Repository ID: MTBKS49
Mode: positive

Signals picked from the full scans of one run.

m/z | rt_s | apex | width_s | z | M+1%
142.987 | 805 | 3.4e1 | 6 | - | -
284.909 | 806 | 3.6e1 | 24 | - | -
142.990 | 806 | 3.5e1 | 5 | - | -
392.275 | 806 | 3.0e1 | 6 | - | -
634.417 | 806 | 2.8e1 | 8 | - | -
671.258 | 806 | 2.5e1 | 3 | - | -
655.274 | 806 | 6.1e1 | 12 | - | -
633.412 | 807 | 5.7e1 | 21 | - | -
757.472 | 808 | 2.5e1 | 14 | - | -
614.478 | 808 | 2.4e1 | 3 | - | -
639.279 | 809 | 7.7e1 | 18 | - | -
613.478 | 809 | 3.2e1 | 5 | - | -
328.264 | 809 | 2.4e1 | 5 | - | -
392.264 | 810 | 3.2e1 | 3 | - | -
108.906 | 810 | 3.1e1 | 6 | - | -
149.932 | 811 | 1.0e2 | 16 | - | -
839.489 | 811 | 2.4e1 | 8 | - | -
639.273 | 811 | 7.9e1 | 14 | - | -
244.883 | 811 | 2.3e1 | 4 | - | -
297.081 | 811 | 2.3e1 | 6 | - | -
133.973 | 812 | 3.0e1 | 10 | - | -
615.415 | 813 | 5.1e1 | 6 | - | -
617.408 | 813 | 3.7e1 | 11 | - | -
689.282 | 813 | 2.8e1 | 12 | - | -
139.987 | 813 | 6.6e1 | 29 | - | -
615.403 | 813 | 4.0e1 | 8 | - | -
144.977 | 813 | 2.3e1 | 5 | - | -
284.905 | 814 | 3.5e1 | 7 | - | -
673.293 | 814 | 3.2e1 | 4 | - | -
183.960 | 814 | 2.3e1 | 6 | - | -
617.425 | 814 | 3.7e1 | 4 | - | -
279.159 | 814 | 2.5e1 | 4 | - | -
140.995 | 815 | 8.0e1 | 16 | - | -
245.878 | 815 | 6.0e1 | 40 | - | -
114.957 | 815 | 3.1e1 | 28 | - | -
616.407 | 815 | 4.2e1 | 19 | - | -
336.320 | 815 | 3.2e1 | 13 | - | -
142.989 | 815 | 2.9e1 | 8 | - | -
607.253 | 816 | 6.1e1 | 6 | - | -
634.417 | 816 | 3.4e1 | 7 | - | -
655.269 | 816 | 3.3e1 | 3 | - | -
524.370 | 816 | 3.2e1 | 11 | - | -
616.414 | 817 | 3.4e1 | 8 | - | -
108.513 | 817 | 2.4e1 | 7 | - | -
280.258 | 819 | 9.0e1 | 4 | - | -
600.414 | 819 | 2.6e1 | 3 | - | -
238.197 | 819 | 2.5e1 | 4 | - | -
263.233 | 820 | 2.5e1 | 8 | - | -
133.977 | 821 | 2.6e1 | 3 | - | -
640.289 | 821 | 2.4e1 | 3 | - | -
142.990 | 821 | 2.9e1 | 9 | - | -
140.991 | 822 | 7.7e1 | 8 | - | -
223.984 | 822 | 4.1e1 | 11 | - | -
655.266 | 822 | 3.2e1 | 4 | - | -
613.479 | 822 | 2.9e1 | 8 | - | -
281.262 | 822 | 2.4e1 | 7 | - | -
111.519 | 822 | 5.8e1 | 25 | - | -
607.250 | 822 | 5.5e1 | 11 | 1 | 48
633.406 | 822 | 4.4e1 | 2 | - | -
112.516 | 823 | 3.4e1 | 26 | - | -
113.015 | 823 | 3.0e1 | 5 | - | -
634.399 | 824 | 2.9e1 | 4 | - | -
391.277 | 824 | 3.3e1 | 11 | - | -
141.982 | 824 | 3.0e1 | 17 | - | -
144.982 | 824 | 2.5e1 | 10 | - | -
570.499 | 825 | 2.4e1 | 4 | - | -
281.257 | 825 | 2.6e1 | 4 | - | -
613.473 | 826 | 3.2e1 | 9 | - | -
223.987 | 826 | 3.3e1 | 6 | - | -
100.961 | 826 | 2.5e1 | 6 | - | -
732.560 | 827 | 4.6e1 | 25 | - | -
524.366 | 828 | 2.7e1 | 8 | - | -
655.272 | 828 | 2.6e1 | 9 | - | -
281.261 | 829 | 3.0e1 | 8 | - | -
631.390 | 829 | 2.5e1 | 8 | - | -
223.984 | 830 | 4.2e1 | 8 | - | -
383.249 | 830 | 3.7e1 | 3 | - | -
297.079 | 830 | 2.4e1 | 7 | - | -
317.206 | 831 | 2.6e1 | 7 | - | -
381.236 | 831 | 2.5e1 | 5 | - | -
108.513 | 831 | 2.3e1 | 15 | - | -
614.480 | 831 | 2.3e1 | 7 | - | -
399.301 | 832 | 3.1e1 | 3 | - | -
639.282 | 832 | 4.2e1 | 10 | 1 | 55
381.239 | 832 | 3.0e1 | 6 | - | -
382.244 | 832 | 2.5e1 | 5 | - | -
144.985 | 833 | 2.5e1 | 4 | - | -
106.906 | 833 | 2.4e1 | 34 | - | -
244.883 | 833 | 2.4e1 | 6 | - | -
632.399 | 833 | 2.4e1 | 9 | - | -
615.412 | 833 | 6.5e1 | 5 | - | -
616.411 | 833 | 5.8e1 | 16 | - | -
634.415 | 833 | 4.8e1 | 13 | - | -
113.013 | 833 | 2.8e1 | 17 | - | -
114.957 | 833 | 2.6e1 | 9 | - | -
144.982 | 833 | 2.5e1 | 6 | - | -
140.994 | 834 | 7.1e1 | 14 | - | -
112.517 | 834 | 2.6e1 | 4 | - | -
328.262 | 835 | 2.4e1 | 8 | - | -
631.401 | 835 | 2.4e1 | 5 | - | -
615.404 | 836 | 6.0e1 | 6 | - | -
614.482 | 837 | 2.3e1 | 3 | - | -
634.407 | 838 | 4.2e1 | 5 | - | -
600.416 | 838 | 3.8e1 | 16 | - | -
317.208 | 838 | 3.3e1 | 7 | - | -
144.978 | 838 | 3.0e1 | 6 | - | -
757.465 | 838 | 2.4e1 | 4 | - | -
243.880 | 839 | 1.0e2 | 6 | - | -
613.477 | 839 | 2.9e1 | 9 | - | -
183.959 | 840 | 2.7e1 | 11 | - | -
392.275 | 840 | 2.8e1 | 16 | - | -
335.150 | 841 | 8.0e1 | 5 | - | -
601.423 | 841 | 2.5e1 | 4 | - | -
139.986 | 843 | 4.9e1 | 35 | - | -
422.377 | 843 | 2.3e1 | 6 | - | -
335.145 | 843 | 9.7e1 | 8 | - | -
352.318 | 843 | 6.5e1 | 16 | - | -
614.489 | 843 | 3.1e1 | 3 | - | -
280.239 | 844 | 9.3e1 | 8 | - | -
263.235 | 844 | 5.7e1 | 8 | - | -
772.468 | 846 | 3.8e1 | 7 | - | -
422.374 | 846 | 2.7e1 | 14 | - | -
140.994 | 846 | 5.2e1 | 9 | - | -
140.972 | 847 | 2.9e1 | 4 | - | -
570.465 | 847 | 2.8e1 | 3 | - | -
613.474 | 848 | 3.9e1 | 10 | - | -
443.329 | 848 | 3.5e1 | 11 | - | -
112.515 | 848 | 3.4e1 | 3 | - | -
377.212 | 848 | 2.6e1 | 7 | - | -
757.467 | 848 | 2.4e1 | 7 | - | -
780.545 | 849 | 3.8e1 | 8 | - | -
391.280 | 849 | 3.7e1 | 10 | - | -
435.281 | 849 | 2.6e1 | 5 | - | -
207.096 | 849 | 2.4e1 | 7 | - | -
385.241 | 849 | 2.4e1 | 5 | - | -
280.234 | 849 | 6.6e1 | 3 | - | -
655.276 | 849 | 2.7e1 | 3 | 1 | 56
557.128 | 849 | 2.5e1 | 7 | - | -
317.207 | 850 | 7.4e1 | 5 | - | -
574.394 | 850 | 5.3e1 | 10 | - | -
299.198 | 850 | 4.2e1 | 11 | 1 | 34
772.487 | 850 | 4.1e1 | 6 | - | -
661.415 | 850 | 2.8e1 | 6 | - | -
570.488 | 850 | 2.7e1 | 5 | - | -
450.199 | 850 | 2.7e1 | 6 | - | -
614.389 | 850 | 2.6e1 | 5 | - | -
245.881 | 851 | 3.7e1 | 3 | - | -
181.120 | 851 | 3.2e1 | 12 | - | -
408.256 | 851 | 2.4e1 | 7 | - | -
347.228 | 851 | 2.3e1 | 5 | - | -
581.396 | 851 | 7.6e1 | 7 | - | -
649.404 | 851 | 7.4e1 | 16 | 1 | 65
673.410 | 851 | 5.0e1 | 5 | - | -
365.242 | 851 | 4.7e1 | 7 | - | -
315.190 | 851 | 4.1e1 | 5 | - | -
337.150 | 851 | 3.8e1 | 4 | - | -
631.393 | 852 | 7.0e1 | 12 | - | -
635.415 | 852 | 6.0e1 | 11 | - | -
177.055 | 852 | 5.6e1 | 3 | - | -
582.397 | 852 | 4.8e1 | 10 | 1 | 51
318.212 | 852 | 2.8e1 | 6 | - | -
377.320 | 852 | 2.5e1 | 6 | - | -
273.180 | 852 | 2.4e1 | 5 | - | -
573.389 | 852 | 8.8e1 | 12 | - | -
632.400 | 852 | 5.7e1 | 12 | - | -
732.555 | 852 | 5.2e1 | 15 | 1 | 69
411.209 | 852 | 4.8e1 | 3 | - | -
613.388 | 852 | 2.7e1 | 7 | - | -
639.283 | 852 | 2.6e1 | 5 | - | -
333.209 | 852 | 2.4e1 | 5 | - | -
245.223 | 853 | 5.0e1 | 15 | - | -
229.142 | 853 | 2.3e1 | 11 | - | -
108.904 | 853 | 2.3e1 | 11 | - | -
184.983 | 853 | 8.0e1 | 23 | - | -
597.392 | 853 | 7.6e1 | 8 | - | -
581.393 | 853 | 7.3e1 | 6 | - | -
665.403 | 853 | 3.4e1 | 12 | - | -
316.198 | 853 | 2.7e1 | 12 | - | -
598.394 | 854 | 6.5e1 | 11 | - | -
382.241 | 854 | 5.1e1 | 12 | - | -
328.267 | 854 | 3.2e1 | 5 | - | -
715.197 | 854 | 2.5e1 | 5 | - | -
206.100 | 854 | 4.1e1 | 17 | 2 | 40
672.420 | 855 | 8.1e1 | 15 | - | -
399.244 | 855 | 4.8e1 | 4 | - | -
315.195 | 855 | 4.4e1 | 5 | - | -
395.251 | 855 | 4.2e1 | 9 | - | -
264.240 | 855 | 3.9e1 | 6 | - | -
587.409 | 855 | 2.8e1 | 3 | - | -
757.458 | 855 | 2.6e1 | 3 | - | -
391.279 | 855 | 4.4e1 | 4 | - | -
377.218 | 855 | 2.8e1 | 5 | - | -
619.418 | 856 | 3.5e1 | 7 | - | -
407.256 | 856 | 2.5e1 | 4 | - | -
597.388 | 858 | 4.9e1 | 4 | - | -
733.547 | 858 | 2.7e1 | 5 | - | -
133.976 | 858 | 2.3e1 | 8 | - | -
398.245 | 858 | 2.7e1 | 4 | - | -
144.979 | 858 | 2.5e1 | 6 | - | -
264.239 | 859 | 3.8e1 | 3 | - | -
284.908 | 859 | 2.9e1 | 5 | - | -
113.015 | 859 | 2.5e1 | 7 | - | -
753.496 | 859 | 2.4e1 | 4 | - | -
733.564 | 860 | 3.0e1 | 17 | 1 | 33
186.981 | 860 | 2.9e1 | 9 | - | -
245.877 | 860 | 4.9e1 | 17 | - | -
655.274 | 861 | 8.8e1 | 13 | - | -
378.350 | 861 | 3.0e1 | 6 | - | -
653.254 | 862 | 4.6e1 | 6 | - | -
656.268 | 862 | 3.4e1 | 4 | - | -
229.137 | 862 | 2.7e1 | 7 | - | -
712.450 | 863 | 3.5e1 | 15 | - | -
780.545 | 863 | 5.5e1 | 9 | - | -
443.332 | 863 | 2.8e1 | 8 | - | -
432.252 | 864 | 3.0e1 | 7 | - | -
753.484 | 864 | 2.8e1 | 5 | - | -
443.323 | 864 | 2.4e1 | 5 | - | -
653.263 | 864 | 5.4e1 | 6 | - | -
800.504 | 864 | 4.3e1 | 11 | - | -
317.204 | 864 | 2.5e1 | 4 | - | -
297.078 | 864 | 2.3e1 | 10 | - | -
471.240 | 865 | 8.4e1 | 5 | - | -
328.264 | 865 | 4.0e1 | 12 | - | -
736.480 | 865 | 2.4e1 | 3 | - | -
607.107 | 865 | 2.5e1 | 8 | - | -
638.436 | 866 | 4.9e1 | 13 | - | -
506.181 | 866 | 3.3e1 | 4 | - | -
753.495 | 866 | 2.7e1 | 4 | - | -
367.186 | 866 | 2.6e1 | 13 | - | -
738.515 | 866 | 2.4e1 | 5 | - | -
505.182 | 867 | 9.6e1 | 10 | - | -
223.985 | 867 | 3.2e1 | 24 | - | -
367.180 | 867 | 3.2e1 | 6 | - | -
108.906 | 867 | 3.0e1 | 19 | - | -
715.195 | 867 | 2.9e1 | 9 | - | -
391.281 | 868 | 3.6e1 | 10 | - | -
653.255 | 868 | 4.3e1 | 4 | - | -
752.491 | 868 | 4.1e1 | 20 | - | -
639.436 | 868 | 2.5e1 | 3 | - | -
177.053 | 870 | 7.4e1 | 40 | - | -
243.884 | 870 | 7.1e1 | 5 | - | -
242.953 | 870 | 5.0e1 | 26 | - | -
780.553 | 870 | 4.2e1 | 4 | - | -
506.184 | 870 | 3.1e1 | 10 | - | -
284.907 | 870 | 2.9e1 | 10 | - | -
607.095 | 870 | 2.8e1 | 9 | - | -
399.307 | 870 | 2.4e1 | 6 | - | -
487.213 | 870 | 3.7e1 | 4 | - | -
244.948 | 871 | 3.0e1 | 5 | - | -
245.881 | 871 | 3.9e1 | 8 | - | -
757.468 | 871 | 2.5e1 | 5 | - | -
186.978 | 871 | 2.4e1 | 5 | - | -
758.451 | 872 | 4.1e1 | 5 | - | -
785.466 | 873 | 3.1e1 | 3 | - | -
732.556 | 873 | 5.1e1 | 15 | - | -
605.102 | 873 | 4.5e1 | 5 | - | -
432.256 | 874 | 5.9e1 | 16 | - | -
383.256 | 874 | 3.6e1 | 3 | - | -
507.183 | 874 | 5.7e1 | 11 | - | -
602.420 | 874 | 4.5e1 | 8 | - | -
382.245 | 874 | 3.9e1 | 5 | - | -
634.414 | 875 | 6.3e1 | 12 | - | -
784.464 | 875 | 4.4e1 | 4 | 1 | 70
399.250 | 875 | 4.0e1 | 6 | - | -
673.412 | 875 | 2.4e1 | 8 | - | -
638.425 | 875 | 4.6e1 | 4 | - | -
672.421 | 875 | 3.4e1 | 6 | - | -
639.415 | 875 | 3.4e1 | 8 | - | -
582.397 | 875 | 2.9e1 | 5 | - | -
598.393 | 875 | 2.4e1 | 9 | - | -
297.080 | 875 | 2.3e1 | 11 | - | -
583.414 | 876 | 7.5e1 | 8 | - | -
581.398 | 876 | 4.7e1 | 7 | - | -
780.537 | 876 | 4.7e1 | 11 | - | -
565.396 | 876 | 3.3e1 | 6 | 1 | 27
656.424 | 876 | 4.9e1 | 6 | 1 | 65
391.277 | 876 | 4.8e1 | 10 | - | -
257.264 | 876 | 4.8e1 | 11 | - | -
738.492 | 876 | 3.2e1 | 5 | - | -
649.415 | 876 | 2.9e1 | 4 | - | -
315.194 | 876 | 2.5e1 | 6 | - | -
633.408 | 877 | 8.2e1 | 5 | - | -
584.411 | 877 | 5.1e1 | 11 | - | -
450.267 | 877 | 4.7e1 | 15 | - | -
443.332 | 877 | 2.6e1 | 4 | - | -
605.110 | 877 | 4.7e1 | 19 | - | -
381.237 | 877 | 4.2e1 | 12 | - | -
632.400 | 877 | 2.8e1 | 7 | - | -
114.076 | 877 | 2.5e1 | 5 | - | -
631.386 | 878 | 3.9e1 | 15 | - | -
583.405 | 879 | 7.5e1 | 4 | - | -
635.421 | 879 | 2.9e1 | 4 | - | -
633.405 | 880 | 7.2e1 | 18 | - | -
311.242 | 880 | 3.5e1 | 3 | - | -
649.410 | 880 | 3.2e1 | 8 | - | -
265.072 | 880 | 7.0e1 | 4 | - | -
507.175 | 880 | 5.4e1 | 16 | - | -
326.226 | 880 | 4.4e1 | 4 | - | -
279.248 | 880 | 3.5e1 | 4 | - | -
328.245 | 881 | 6.4e1 | 5 | - | -
236.160 | 881 | 3.5e1 | 4 | - | -
897.503 | 881 | 2.8e1 | 6 | - | -
570.493 | 881 | 2.7e1 | 4 | - | -
712.459 | 881 | 2.3e1 | 9 | - | -
108.908 | 881 | 2.7e1 | 6 | - | -
450.270 | 882 | 4.8e1 | 14 | - | -
311.239 | 882 | 4.1e1 | 8 | - | -
779.530 | 882 | 6.8e1 | 15 | - | -
732.555 | 882 | 6.1e1 | 6 | - | -
710.502 | 882 | 3.0e1 | 7 | - | -
265.182 | 883 | 5.5e1 | 8 | - | -
236.163 | 883 | 3.7e1 | 10 | - | -
326.232 | 884 | 5.7e1 | 7 | - | -
780.545 | 884 | 3.7e1 | 9 | - | -
265.529 | 884 | 3.1e1 | 7 | - | -
672.410 | 884 | 2.5e1 | 7 | - | -
276.234 | 884 | 2.4e1 | 8 | - | -
327.230 | 884 | 2.4e1 | 4 | - | -
328.247 | 885 | 7.3e1 | 4 | - | -
260.232 | 885 | 4.2e1 | 6 | - | -
494.322 | 885 | 2.8e1 | 7 | - | -
600.412 | 886 | 7.2e1 | 11 | - | -
737.493 | 886 | 2.3e1 | 5 | - | -
633.414 | 887 | 5.4e1 | 5 | - | -
570.494 | 887 | 3.1e1 | 4 | - | -
472.247 | 887 | 4.5e1 | 14 | - | -
140.995 | 888 | 3.2e1 | 4 | - | -
265.252 | 888 | 7.8e1 | 6 | - | -
605.100 | 888 | 4.2e1 | 8 | - | -
618.417 | 888 | 3.1e1 | 11 | - | -
758.563 | 888 | 2.3e1 | 10 | - | -
382.239 | 889 | 2.4e1 | 4 | - | -
383.254 | 889 | 3.8e1 | 6 | - | -
242.954 | 890 | 3.4e1 | 7 | - | -
733.565 | 890 | 2.6e1 | 4 | - | -
617.415 | 890 | 6.8e1 | 6 | - | -
391.280 | 890 | 4.3e1 | 7 | - | -
649.399 | 890 | 3.0e1 | 5 | - | -
505.177 | 891 | 8.8e1 | 5 | - | -
284.283 | 891 | 6.8e1 | 11 | - | -
432.256 | 891 | 4.6e1 | 10 | - | -
631.393 | 891 | 4.2e1 | 11 | - | -
255.229 | 891 | 3.0e1 | 6 | - | -
141.982 | 891 | 2.5e1 | 5 | - | -
184.983 | 891 | 5.8e1 | 12 | - | -
223.984 | 891 | 3.0e1 | 6 | - | -
507.179 | 892 | 5.3e1 | 14 | - | -
269.174 | 892 | 2.6e1 | 5 | - | -
649.411 | 892 | 3.5e1 | 8 | - | -
354.325 | 892 | 2.7e1 | 4 | - | -
738.485 | 893 | 2.6e1 | 4 | - | -
284.908 | 893 | 3.0e1 | 7 | - | -
487.214 | 894 | 5.8e1 | 4 | - | -
450.262 | 894 | 3.7e1 | 10 | - | -
149.022 | 894 | 7.3e1 | 87 | - | -
739.490 | 894 | 2.8e1 | 4 | - | -
281.243 | 895 | 8.0e1 | 8 | - | -
391.276 | 895 | 3.8e1 | 2 | - | -
672.419 | 895 | 2.6e1 | 8 | - | -
399.304 | 895 | 2.6e1 | 5 | - | -
616.406 | 896 | 6.5e1 | 11 | - | -
570.494 | 896 | 3.2e1 | 8 | - | -
601.421 | 896 | 3.0e1 | 6 | - | -
748.474 | 896 | 9.9e1 | 10 | 1 | 47
507.178 | 896 | 4.6e1 | 23 | - | -
354.332 | 896 | 4.5e1 | 5 | - | -
339.281 | 896 | 3.2e1 | 4 | - | -
754.536 | 896 | 2.6e1 | 6 | - | -
337.164 | 897 | 1.0e2 | 10 | - | -
184.986 | 897 | 5.6e1 | 4 | - | -
339.156 | 897 | 4.6e1 | 5 | - | -
605.107 | 897 | 4.2e1 | 20 | - | -
578.264 | 897 | 2.4e1 | 5 | - | -
243.882 | 897 | 1.0e2 | 18 | 1 | 20
339.162 | 897 | 4.1e1 | 6 | - | -
733.561 | 897 | 2.7e1 | 5 | - | -
927.243 | 897 | 2.4e1 | 9 | - | -
618.410 | 897 | 2.3e1 | 7 | - | -
472.252 | 898 | 6.1e1 | 8 | - | -
749.481 | 898 | 5.8e1 | 4 | - | -
223.991 | 898 | 3.3e1 | 4 | - | -
242.951 | 898 | 3.1e1 | 4 | - | -
186.980 | 898 | 2.8e1 | 22 | - | -
177.053 | 898 | 6.7e1 | 15 | - | -
264.241 | 898 | 3.8e1 | 3 | - | -
182.960 | 899 | 7.2e1 | 23 | - | -
615.409 | 899 | 5.7e1 | 7 | - | -
336.321 | 899 | 3.2e1 | 8 | - | -
585.444 | 899 | 2.3e1 | 8 | - | -
738.499 | 899 | 4.2e1 | 12 | - | -
385.338 | 900 | 6.6e1 | 4 | - | -
732.564 | 900 | 4.6e1 | 4 | - | -
432.251 | 900 | 3.9e1 | 5 | - | -
494.311 | 900 | 2.8e1 | 4 | - | -
619.246 | 901 | 7.0e1 | 9 | - | -
1279.491 | 901 | 5.6e1 | 7 | 1 | 82
705.265 | 901 | 5.2e1 | 8 | - | -
726.268 | 901 | 4.9e1 | 8 | - | -
742.261 | 901 | 3.4e1 | 6 | - | -
975.560 | 901 | 2.9e1 | 4 | - | -
